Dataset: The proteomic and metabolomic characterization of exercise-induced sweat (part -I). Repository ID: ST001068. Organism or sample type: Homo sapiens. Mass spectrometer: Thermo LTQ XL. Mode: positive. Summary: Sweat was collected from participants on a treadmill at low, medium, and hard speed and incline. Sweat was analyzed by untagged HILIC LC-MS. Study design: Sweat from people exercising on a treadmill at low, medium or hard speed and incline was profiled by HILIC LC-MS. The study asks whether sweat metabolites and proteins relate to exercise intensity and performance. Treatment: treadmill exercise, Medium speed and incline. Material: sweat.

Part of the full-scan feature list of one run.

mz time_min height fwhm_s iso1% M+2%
73.076 2.73 9.7e4 2 - -
61.039 2.75 1.3e5 8 - -
74.060 2.76 1.2e5 3 - -
186.868 2.77 1.2e5 1 - -
139.051 2.81 1.3e5 3 - -
195.123 2.82 1.2e5 2 - -
130.049 2.82 1.1e5 1 - -
174.014 2.84 1.3e5 2 - -
120.081 2.84 1.2e5 5 - -
74.060 2.85 1.3e5 9 - -
90.055 2.85 1.2e5 11 - -
353.124 2.86 1.1e5 1 - -
409.151 2.89 1.1e5 5 - -
195.123 2.92 1.1e5 1 - -
61.039 2.93 1.2e5 8 - -
409.147 2.94 1.3e5 2 - -
139.049 2.96 1.2e5 2 - -
195.123 2.96 1.1e5 2 - -
90.055 2.98 1.0e5 4 - -
74.060 3.01 8.8e4 1 - -
195.123 3.01 1.2e5 2 - -
73.076 3.05 9.2e4 1 - -
90.055 3.07 8.9e4 1 - -
74.060 3.09 1.1e5 2 - -
87.092 3.13 8.1e4 1 - -
74.060 3.14 1.3e5 2 - -
124.087 3.15 1.1e5 1 - -
61.039 3.16 1.2e5 3 - -
186.871 3.18 1.3e5 1 - -
217.104 3.18 1.0e5 3 - -
74.060 3.18 1.3e5 4 - -
409.149 3.19 1.1e5 2 - -
195.123 3.22 1.1e5 2 - -
90.055 3.23 1.2e5 9 - -
83.060 3.25 1.1e5 3 - -
217.104 3.27 1.3e5 2 - -
124.086 3.27 1.1e5 2 - -
74.060 3.27 1.3e5 1 - -
74.060 3.30 1.3e5 1 - -
90.055 3.30 1.2e5 2 - -
139.050 3.30 9.6e4 2 - -
61.039 3.33 1.2e5 2 - -
92.110 3.34 1.3e5 3 - -
87.092 3.37 8.3e4 2 - -
195.123 3.39 1.1e5 3 - -
62.060 3.42 1.2e5 2 - -
122.081 3.43 8.5e4 2 - -
90.055 3.44 9.4e4 3 - -
62.060 3.46 1.1e5 2 - -
124.087 3.47 1.0e5 2 - -
73.075 3.48 6.7e4 3 - -
125.937 3.48 1.0e5 3 - -
204.123 3.48 1.3e5 8 - -
61.039 3.54 1.2e5 2 - -
409.150 3.55 1.2e5 2 - -
83.060 3.62 9.3e4 2 - -
90.054 3.68 1.1e5 2 - -
86.096 3.68 1.0e5 2 - -
176.113 3.68 1.3e5 4 - -
86.096 3.76 1.0e5 3 - -
186.879 3.77 1.3e5 1 - -
74.060 3.78 1.3e5 1 - -
292.846 3.81 1.3e5 1 - -
208.884 3.81 1.2e5 1 - -
292.844 3.86 1.2e5 1 - -
74.060 3.86 9.6e4 1 - -
156.072 3.91 1.3e5 1 - -
74.060 3.92 9.4e4 2 - -
72.080 3.92 9.1e4 1 - -
90.055 3.95 6.9e4 1 - -
74.060 3.97 9.0e4 1 - -
186.880 4.01 1.3e5 2 - -
80.986 4.03 1.2e5 10 - -
86.096 4.04 1.3e5 6 - -
61.039 4.04 1.1e5 1 - -
72.081 4.06 1.0e5 6 - -
124.922 4.09 1.0e5 1 - -
90.055 4.10 1.0e5 3 - -
90.054 4.15 9.5e4 1 - -
74.060 4.16 1.2e5 3 - -
73.076 4.17 8.4e4 1 - -
191.104 4.18 1.2e5 2 - -
74.060 4.18 1.1e5 1 - -
86.096 4.21 1.3e5 2 - -
72.080 4.21 1.1e5 4 - -
90.054 4.22 1.1e5 2 - -
124.086 4.23 1.1e5 3 - -
105.042 4.24 1.2e5 1 - -
61.039 4.25 8.1e4 1 - -
74.060 4.26 1.1e5 1 - -
87.091 4.27 1.0e5 1 - -
105.042 4.28 1.1e5 1 - -
90.055 4.30 8.1e4 1 - -
186.875 4.36 1.2e5 1 - -
86.096 4.36 1.0e5 1 - -
124.087 4.39 1.2e5 6 - -
74.060 4.40 9.4e4 1 - -
90.055 4.41 1.1e5 2 - -
86.096 4.42 9.7e4 1 - -
72.081 4.42 1.1e5 4 - -
61.039 4.43 8.3e4 1 - -
186.876 4.46 1.3e5 1 - -
90.055 4.46 9.5e4 2 - -
74.060 4.47 1.2e5 2 - -
70.065 4.47 6.5e4 2 - -
73.076 4.48 8.0e4 2 - -
72.081 4.49 1.1e5 1 - -
90.055 4.49 9.3e4 2 - -
124.087 4.51 1.2e5 2 - -
87.092 4.53 1.1e5 4 - -
70.065 4.54 7.3e4 1 - -
124.087 4.55 1.1e5 2 - -
186.859 4.59 1.2e5 2 - -
78.031 4.64 1.3e5 2 - -
124.100 4.68 1.2e5 2 - -
242.926 4.80 1.0e5 1 - -
64.025 4.82 1.3e5 1 - -
242.925 4.85 1.1e5 2 - -
242.926 4.89 1.2e5 2 - -
74.060 5.00 1.1e5 1 - -
65.013 5.01 9.9e4 4 - -
87.091 5.02 1.1e5 2 - -
124.100 5.06 1.1e5 3 - -
124.100 5.14 1.3e5 4 - -
83.060 5.14 1.2e5 1 - -
124.100 5.17 1.0e5 2 - -
122.084 5.18 1.0e5 1 - -
124.087 5.18 1.2e5 1 - -
87.091 5.18 1.2e5 7 - -
62.060 5.18 1.2e5 2 - -
164.029 5.22 1.3e5 2 - -
124.100 5.23 1.3e5 2 - -
124.100 5.27 1.2e5 3 - -
124.086 5.40 1.0e5 2 - -
186.877 5.41 1.3e5 2 - -
86.096 5.42 9.0e4 3 - -
62.060 5.44 1.0e5 1 - -
134.018 5.46 1.3e5 1 - -
75.100 5.49 1.3e5 7 - -
195.123 5.49 1.3e5 3 - -
62.060 5.51 8.1e4 4 - -
122.084 5.54 8.5e4 2 - -
120.065 5.54 9.1e4 1 - -
124.100 5.55 1.0e5 1 - -
186.873 5.58 1.3e5 2 - -
86.096 5.60 1.1e5 2 - -
72.080 5.60 1.1e5 5 - -
90.977 5.67 1.2e5 2 - -
186.868 5.69 1.3e5 1 - -
75.100 5.69 1.1e5 4 - -
195.123 5.70 1.1e5 2 - -
86.096 5.72 9.9e4 1 - -
62.060 5.72 1.1e5 2 - -
73.076 5.72 9.6e4 1 - -
75.100 5.72 9.7e4 2 - -
277.037 5.74 1.0e5 1 - -
65.019 5.76 1.2e5 4 - -
110.056 5.78 1.2e5 1 - -
186.878 5.79 1.3e5 2 - -
86.096 5.80 9.5e4 1 - -
81.988 5.81 1.2e5 4 - -
195.122 5.82 1.2e5 2 - -
83.060 5.82 8.8e4 3 - -
124.087 5.84 1.1e5 2 - -
75.100 5.84 1.1e5 5 - -
73.076 5.86 1.1e5 1 - -
106.048 5.90 9.7e4 2 - -
73.076 5.90 1.1e5 1 - -
75.100 5.94 1.3e5 1 - -
72.081 5.95 1.3e5 15 - -
86.096 6.00 9.0e4 1 - -
73.076 6.05 1.1e5 4 - -
65.019 6.06 8.6e4 2 - -
124.087 6.08 1.2e5 3 - -
76.039 6.17 1.3e5 3 - -
115.086 6.18 1.3e5 1 - -
86.096 6.19 1.2e5 4 - -
115.086 6.25 1.1e5 1 - -
73.076 6.26 1.2e5 2 - -
73.076 6.30 8.0e4 1 - -
115.086 6.31 1.3e5 3 - -
86.096 6.31 1.3e5 5 - -
76.039 6.33 9.1e4 2 - -
83.060 6.38 1.2e5 3 - -
86.096 6.41 1.2e5 2 - -
86.096 6.49 1.3e5 2 - -
164.084 6.50 1.1e5 2 - -
73.076 6.52 9.2e4 1 - -
217.104 6.65 1.2e5 1 - -
86.096 6.72 1.3e5 4 - -
60.081 6.91 9.1e4 2 - -
119.117 7.01 1.3e5 3 - -
124.086 7.12 1.2e5 2 - -
86.096 7.15 1.3e5 3 - -
90.055 7.22 1.3e5 3 - -
83.061 7.26 1.1e5 2 - -
72.080 7.34 1.0e5 1 - -
86.096 7.51 1.2e5 2 - -
72.081 7.61 1.3e5 2 - -
73.076 7.62 1.2e5 2 - -
